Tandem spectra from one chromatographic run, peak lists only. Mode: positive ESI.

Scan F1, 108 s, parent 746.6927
intense (over 50%): 122.9247 / 206.8858 / 274.8732
moderate (10 to 50%): 190.9118 / 258.8992 / 290.8470
faint (up to 10%): 342.8608 / 358.8361 / 426.8217

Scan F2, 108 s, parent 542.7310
intense (over 50%): 122.9246 / 206.8857
moderate (10 to 50%): 290.8470

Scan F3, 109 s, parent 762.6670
intense (over 50%): 122.9247 / 206.8858 / 274.8731 / 290.8471
moderate (10 to 50%): 190.9118 / 358.8335
faint (up to 10%): 258.8988 / 426.8234 / 442.7964

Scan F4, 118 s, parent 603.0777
intense (over 50%): 603.0773
moderate (10 to 50%): 335.0812 / 547.0861
faint (up to 10%): 50.9831 / 76.0799 / 137.0224 / 188.7758 / 335.0427 / 423.8454 / 451.0645 / 453.0435 / 520.2006 / 521.7929 / 529.0800

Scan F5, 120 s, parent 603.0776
intense (over 50%): 603.0767
moderate (10 to 50%): 335.0848 / 547.0809
faint (up to 10%): 76.9321 / 153.0180 / 335.0466 / 423.1142 / 423.7556 / 478.9547

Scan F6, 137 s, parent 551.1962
intense (over 50%): 152.0566
moderate (10 to 50%): 136.0617 / 268.1037
faint (up to 10%): 284.0981

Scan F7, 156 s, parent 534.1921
intense (over 50%): 369.1119
moderate (10 to 50%): 222.0435 / 240.0538
faint (up to 10%): 335.0859 / 335.1311 / 351.1007 / 387.1217 / 423.7959

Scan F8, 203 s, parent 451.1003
intense (over 50%): 451.1003
moderate (10 to 50%): 322.1737 / 335.0866
faint (up to 10%): 82.9064 / 87.8940 / 115.0392 / 117.0508 / 133.0496 / 149.0087 / 206.9163 / 241.0848 / 325.0565 / 335.0484 / 335.1508 / 390.9931 / 423.7574

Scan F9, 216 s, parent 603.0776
intense (over 50%): 603.0759
moderate (10 to 50%): 335.0664 / 547.0859
faint (up to 10%): 50.9940 / 82.9136 / 112.0863 / 185.0901 / 293.8740 / 335.0312 / 335.1234 / 423.7353

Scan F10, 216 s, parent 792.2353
intense (over 50%): 363.0493
moderate (10 to 50%): 319.0600 / 321.0396 / 335.0578 / 359.0927 / 381.0620 / 403.0782 / 421.0910 / 555.1117 / 595.1456
faint (up to 10%): 169.1209 / 335.0212 / 335.0964 / 448.4808 / 588.3525 / 613.1523 / 692.0112 / 746.1801

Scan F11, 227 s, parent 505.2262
intense (over 50%): 505.2239
moderate (10 to 50%): 187.1439 / 273.1636 / 335.0450
faint (up to 10%): 78.1049 / 166.0282 / 171.1144 / 215.1381 / 272.1604 / 335.0088 / 335.1023 / 346.8712 / 386.6787 / 423.7361

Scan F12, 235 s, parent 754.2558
intense (over 50%): 315.0496
moderate (10 to 50%): 329.0653 / 477.1012

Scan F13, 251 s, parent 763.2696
intense (over 50%): 401.1112 / 419.1224
moderate (10 to 50%): 257.0709 / 275.0801 / 763.2730
faint (up to 10%): 56.0206 / 57.0675 / 93.9017 / 106.8688 / 151.9599 / 157.0549 / 334.9472 / 334.9814 / 335.0156 / 374.9697 / 384.2905 / 442.1397 / 451.4099 / 670.5511 / 746.1982

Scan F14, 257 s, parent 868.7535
intense (over 50%): 263.0910 / 264.0943
moderate (10 to 50%): 265.0965 / 363.0908 / 481.1014
faint (up to 10%): 245.0806 / 354.0857 / 463.0904 / 625.1417 / 725.1750

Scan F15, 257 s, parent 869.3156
intense (over 50%): 263.0911 / 264.0944
moderate (10 to 50%): 265.0966 / 266.0992 / 363.0908 / 481.1016
faint (up to 10%): 245.0805 / 354.0853 / 364.0934 / 463.0901 / 482.1049 / 625.1425 / 725.1750 / 726.1768

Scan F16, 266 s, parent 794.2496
intense (over 50%): 245.0807 / 405.0964 / 423.1070
moderate (10 to 50%): 244.0728 / 367.0445
faint (up to 10%): 243.0645

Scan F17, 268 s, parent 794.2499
intense (over 50%): 245.0806 / 405.0964 / 423.1068
moderate (10 to 50%): 244.0728 / 367.0440
faint (up to 10%): 243.0648 / 363.0508

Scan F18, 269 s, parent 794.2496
intense (over 50%): 245.0809 / 405.0966 / 423.1075
moderate (10 to 50%): 244.0726 / 367.0449
faint (up to 10%): 228.7602 / 243.0651 / 363.0463 / 441.1186

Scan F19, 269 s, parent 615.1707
intense (over 50%): 245.0806 / 405.0967
moderate (10 to 50%): 244.0727 / 363.0501
faint (up to 10%): 86.0970 / 243.0650 / 423.1063

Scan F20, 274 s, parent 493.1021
intense (over 50%): 447.0958 / 465.1066
moderate (10 to 50%): 219.0174 / 237.0276 / 315.1563 / 493.1006
faint (up to 10%): 245.0804 / 321.0641 / 375.0755 / 389.0900 / 488.1211

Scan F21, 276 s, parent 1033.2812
intense (over 50%): 245.0807 / 545.1077 / 563.1180
moderate (10 to 50%): 273.0397 / 301.0340
faint (up to 10%): 85.0290 / 503.0641

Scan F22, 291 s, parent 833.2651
intense (over 50%): 147.0439 / 263.0912
moderate (10 to 50%): 165.0547
faint (up to 10%): 245.0809 / 291.0849 / 309.0972

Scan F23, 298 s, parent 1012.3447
intense (over 50%): 147.0440 / 263.0912
moderate (10 to 50%): 165.0546 / 309.0965
faint (up to 10%): 245.0800 / 291.0861

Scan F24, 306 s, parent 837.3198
intense (over 50%): 287.1024 / 305.1129 / 643.2393
moderate (10 to 50%): 355.0911 / 357.1453 / 386.1348 / 480.1782 / 522.1865 / 625.2321 / 747.5142
faint (up to 10%): 61.9156 / 122.0600 / 136.0755 / 164.0708 / 176.1667 / 207.0649 / 214.1223 / 243.1115 / 259.1068 / 261.1232 / 339.1313 / 403.1609 / 448.7848 / 571.2255 / 599.2523 / 824.2864

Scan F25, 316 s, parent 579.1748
intense (over 50%): 325.0594 / 367.0694
moderate (10 to 50%): 219.0173 / 225.0800 / 243.0906 / 261.0281 / 263.0906 / 279.0395 / 307.0472 / 349.0595 / 535.2129
faint (up to 10%): 64.0200 / 82.9098 / 98.9760 / 162.8172 / 183.8596 / 201.0067 / 285.1031 / 331.1200 / 348.0759 / 373.1322 / 387.1338 / 390.0852 / 466.5374 / 503.1549 / 517.2080 / 529.8495 / 549.4469

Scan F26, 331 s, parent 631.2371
intense (over 50%): 587.3366 / 631.2337
moderate (10 to 50%): 545.3262
faint (up to 10%): 106.8561 / 173.1490 / 251.8303 / 383.2752 / 580.2213

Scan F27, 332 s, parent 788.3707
intense (over 50%): 207.1014
moderate (10 to 50%): 189.0907 / 297.2207 / 343.2264
faint (up to 10%): 129.8650 / 135.1166 / 146.0131 / 191.1071 / 197.0808 / 225.9180 / 315.2312 / 325.2138 / 555.9396 / 685.3541

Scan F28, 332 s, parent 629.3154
intense (over 50%): 585.3239 / 629.3137
moderate (10 to 50%): 543.3102
faint (up to 10%): 75.9378 / 176.9112 / 198.7683 / 231.1432 / 391.3258

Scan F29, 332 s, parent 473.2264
intense (over 50%): 355.1362 / 397.1839
moderate (10 to 50%): 79.8956 / 279.0970 / 324.3747 / 326.8677 / 341.1832 / 440.4413

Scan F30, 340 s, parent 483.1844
intense (over 50%): 483.1812
moderate (10 to 50%): 245.0630 / 289.0527 / 423.1627 / 439.1927
faint (up to 10%): 159.2073 / 185.0408 / 203.0521 / 217.1198 / 227.0506 / 235.1298 / 271.0409 / 277.1399 / 287.0358 / 379.1675 / 395.2017 / 397.1813 / 423.1112

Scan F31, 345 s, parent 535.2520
intense (over 50%): 343.0996
moderate (10 to 50%): 203.0523 / 517.2388 / 535.2517
faint (up to 10%): 127.0394 / 221.0227 / 298.8473 / 341.0843 / 395.2056

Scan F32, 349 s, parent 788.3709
intense (over 50%): 207.1015
moderate (10 to 50%): 135.1167 / 189.0908 / 325.2157 / 343.2270
faint (up to 10%): 161.0962 / 191.1068 / 209.1187 / 297.2195 / 299.2377 / 303.3405 / 315.2313 / 335.1268 / 335.1655 / 553.1185 / 670.4532 / 718.4305 / 765.1432

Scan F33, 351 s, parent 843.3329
intense (over 50%): 355.1423 / 397.1530 / 441.1431
moderate (10 to 50%): 373.1531 / 415.1635
faint (up to 10%): 81.0704

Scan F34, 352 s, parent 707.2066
intense (over 50%): 355.1423 / 397.1530 / 441.1426
moderate (10 to 50%): 373.1528 / 415.1635
faint (up to 10%): 173.0120 / 219.0172 / 244.9967

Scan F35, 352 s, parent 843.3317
intense (over 50%): 355.1422 / 397.1531 / 441.1428
moderate (10 to 50%): 373.1527 / 415.1632
faint (up to 10%): 81.0704

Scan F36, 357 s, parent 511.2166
intense (over 50%): 341.0835 / 511.2107
moderate (10 to 50%): 159.0649 / 191.1065 / 201.0371 / 203.0524 / 209.1539 / 297.0938 / 325.0894 / 335.1479 / 343.0987 / 371.1673 / 465.2085 / 479.1866
faint (up to 10%): 82.9052 / 141.0540 / 169.0463 / 174.9303 / 180.0385 / 181.0470 / 185.0418 / 335.1109 / 335.2052 / 353.1580 / 423.8714 / 435.1994 / 465.0171 / 493.2060

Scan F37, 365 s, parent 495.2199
intense (over 50%): 343.0995
moderate (10 to 50%): 203.0523 / 495.2200
faint (up to 10%): 341.0827 / 355.1727

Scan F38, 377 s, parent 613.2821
intense (over 50%): 495.2209 / 613.2806
moderate (10 to 50%): 271.0784 / 297.0955 / 335.0770
faint (up to 10%): 140.0295 / 145.9392 / 189.8422 / 253.0669 / 269.0613 / 335.0370 / 335.1360 / 531.7171 / 543.3143 / 580.8967

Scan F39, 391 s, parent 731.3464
intense (over 50%): 645.2726
moderate (10 to 50%): 605.2396 / 613.3563 / 731.3364
faint (up to 10%): 192.1233 / 292.9695 / 347.0954 / 363.0901 / 375.8882 / 493.1539 / 603.2648 / 713.3328

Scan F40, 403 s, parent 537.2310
intense (over 50%): 343.0996
moderate (10 to 50%): 184.0733 / 203.0530 / 477.2087 / 537.2294
faint (up to 10%): 135.1170 / 185.0777 / 341.0826 / 343.0571 / 397.1827

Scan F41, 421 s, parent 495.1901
intense (over 50%): 299.0436 / 495.1866
moderate (10 to 50%): 213.0437 / 231.0532 / 255.0534 / 257.0329 / 273.0655 / 275.0441 / 317.0549
faint (up to 10%): 98.9761 / 161.9022 / 249.0643 / 340.0705 / 355.1393 / 448.4758

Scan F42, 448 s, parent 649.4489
intense (over 50%): 177.0883 / 207.0989 / 223.1301 / 253.1406
moderate (10 to 50%): 193.1196
faint (up to 10%): 59.0499 / 131.1067 / 269.1720 / 283.1507 / 299.1830 / 339.2137 / 341.1029 / 369.2240

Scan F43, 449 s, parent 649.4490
intense (over 50%): 177.0882 / 207.0988 / 223.1300 / 253.1405
moderate (10 to 50%): 193.1195
faint (up to 10%): 59.0499 / 131.1067 / 269.1717 / 283.1512 / 299.1822 / 369.2241

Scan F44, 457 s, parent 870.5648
intense (over 50%): 870.5640
moderate (10 to 50%): 519.2386 / 531.2386 / 591.2597 / 592.2673
faint (up to 10%): 459.2178 / 460.2233 / 492.2519 / 503.2432 / 505.2211 / 516.2500 / 520.2466 / 532.2483 / 533.2546 / 548.2778 / 560.2417 / 593.2747 / 594.2790 / 838.5388

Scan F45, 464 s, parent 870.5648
intense (over 50%): 870.5640
moderate (10 to 50%): 519.2388 / 531.2390 / 591.2601 / 592.2672
faint (up to 10%): 459.2175 / 460.2255 / 492.2528 / 503.2413 / 505.2213 / 516.2505 / 520.2463 / 532.2462 / 533.2549 / 534.2590 / 548.2780 / 560.2408 / 593.2753 / 594.2794 / 838.5365

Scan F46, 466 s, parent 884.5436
intense (over 50%): 884.5436
moderate (10 to 50%): 533.2178 / 545.2179 / 605.2390 / 606.2460
faint (up to 10%): 473.1972 / 474.2043 / 500.2222 / 506.2313 / 517.2238 / 530.2326 / 534.2247 / 546.2234 / 547.2335 / 562.2571 / 573.2131 / 574.2202 / 590.2493 / 607.2543 / 852.5182

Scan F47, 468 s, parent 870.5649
intense (over 50%): 870.5637
moderate (10 to 50%): 519.2384 / 531.2387 / 591.2595 / 592.2670
faint (up to 10%): 459.2172 / 460.2252 / 492.2516 / 505.2214 / 516.2532 / 520.2460 / 532.2437 / 533.2535 / 548.2778 / 560.2399 / 593.2745 / 594.2791 / 838.5351

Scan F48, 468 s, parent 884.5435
intense (over 50%): 884.5432
moderate (10 to 50%): 533.2175 / 545.2178 / 547.2339 / 605.2390 / 606.2458
faint (up to 10%): 473.1974 / 474.2046 / 506.2305 / 517.2235 / 530.2307 / 534.2243 / 546.2212 / 562.2574 / 573.2137 / 574.2186 / 607.2542 / 852.5172

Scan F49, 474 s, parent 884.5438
intense (over 50%): 884.5432
moderate (10 to 50%): 533.2175 / 545.2180 / 547.2336 / 605.2390 / 606.2458
faint (up to 10%): 473.1968 / 474.2049 / 506.2304 / 517.2230 / 530.2314 / 534.2245 / 546.2233 / 562.2568 / 573.2119 / 574.2192 / 593.2737 / 607.2540 / 608.2552 / 852.5172

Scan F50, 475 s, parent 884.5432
intense (over 50%): 884.5432
moderate (10 to 50%): 533.2177 / 545.2179 / 547.2338 / 605.2390 / 606.2457
faint (up to 10%): 473.1962 / 474.2043 / 506.2316 / 517.2226 / 530.2290 / 534.2245 / 546.2231 / 562.2572 / 573.2141 / 574.2195 / 593.2785 / 594.2791 / 607.2546 / 608.2560 / 852.5181 / 866.5278

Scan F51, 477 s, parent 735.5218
intense (over 50%): 177.0883 / 193.1195 / 223.1300
moderate (10 to 50%): 207.0988 / 253.1405 / 269.1718
faint (up to 10%): 59.0499 / 131.1066 / 184.0733 / 239.1611

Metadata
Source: Levisticum officinale
Mass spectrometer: Orbitrap Fusion
Material: leaf
Setting: botanical garden, adult live plants
Study: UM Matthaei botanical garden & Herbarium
